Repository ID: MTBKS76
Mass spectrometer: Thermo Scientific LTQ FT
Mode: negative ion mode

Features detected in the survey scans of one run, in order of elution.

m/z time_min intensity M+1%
391.198 23.55 2.8e3 -
1273.595 23.59 1.9e3 46
421.091 23.59 1.8e3 -
554.191 23.63 3.1e3 -
385.115 23.67 1.7e4 20
431.120 23.67 1.1e4 18
403.162 23.67 7.6e3 19
605.085 23.67 4.5e3 33
453.102 23.67 2.8e3 -
370.115 23.67 2.7e3 -
499.108 23.67 2.6e3 -
734.226 23.67 1.8e3 -
529.155 23.71 6.6e3 19
635.133 23.71 5.0e3 25
451.139 23.71 2.6e3 -
415.162 23.71 2.2e3 -
473.168 23.76 3.2e3 -
583.205 23.80 2.1e3 -
322.123 23.80 2.0e3 -
603.225 23.84 2.2e3 -
787.270 23.93 7.0e3 40
855.257 23.93 1.8e3 -
507.171 23.97 5.6e3 18
613.147 23.97 5.1e3 25
393.177 23.97 2.5e3 -
521.188 23.97 2.5e3 -
429.154 23.97 2.3e3 -
1272.593 24.02 9.5e3 60
658.794 24.02 4.8e3 64
661.385 24.06 2.0e3 -
536.178 24.14 3.5e3 -
490.173 24.18 3.2e3 35
655.240 24.22 2.8e3 -
727.249 24.22 2.0e3 -
577.213 24.31 4.0e3 -
683.190 24.31 3.2e3 -
685.186 24.31 2.1e3 -
570.070 24.39 6.7e3 -
307.140 24.39 6.4e3 -
365.182 24.43 2.9e3 -
660.162 24.43 1.8e3 -
413.149 24.47 2.0e3 -
583.205 24.51 8.1e3 31
1110.539 24.51 2.3e3 65
645.114 24.55 3.8e3 31
752.273 24.55 2.9e3 -
539.137 24.55 2.9e3 -
439.138 24.55 2.7e3 -
340.104 24.55 2.3e3 -
533.120 24.55 2.1e3 -
280.083 24.55 1.8e3 -
471.149 24.59 1.1e4 19
623.132 24.59 6.3e3 29
757.258 24.59 2.8e3 43
628.264 24.59 2.4e3 -
335.078 24.59 1.8e3 -
355.104 24.63 4.5e3 -
401.109 24.63 3.4e3 -
1158.394 24.67 4.4e3 66
419.121 24.75 2.8e3 -
478.061 24.75 2.7e3 -
461.168 24.75 1.9e3 -
1188.406 24.79 2.9e3 74
453.102 24.79 1.9e3 -
385.115 24.83 2.0e4 18
431.120 24.83 1.0e4 22
605.085 24.83 4.9e3 -
607.082 24.83 3.4e3 -
499.108 24.83 2.7e3 -
491.178 24.92 3.7e3 -
579.231 24.92 2.0e3 -
571.074 24.92 1.9e3 -
1110.540 24.96 1.1e4 52
276.921 24.96 2.9e3 -
391.162 25.00 4.9e3 17
605.158 25.00 3.7e3 -
499.180 25.00 3.7e3 -
607.153 25.00 2.0e3 -
730.213 25.00 1.9e3 -
486.197 25.08 6.5e3 18
743.291 25.08 2.2e3 -
680.288 25.12 5.9e3 -
619.135 25.12 3.7e3 30
371.099 25.12 3.7e3 -
638.180 25.12 3.0e3 29
597.184 25.12 2.7e3 -
507.141 25.12 2.1e3 -
551.147 25.15 1.5e4 25
445.170 25.15 1.3e4 17
367.153 25.15 5.1e3 -
513.158 25.15 3.9e3 -
660.162 25.15 2.3e3 30
435.141 25.19 1.9e3 -
499.187 25.19 1.9e3 -
1188.405 25.23 4.8e3 63
180.973 25.23 2.2e3 -
337.093 25.31 9.3e3 18
403.162 25.31 4.6e3 -
405.081 25.31 1.9e3 -
1158.396 25.35 1.2e4 53
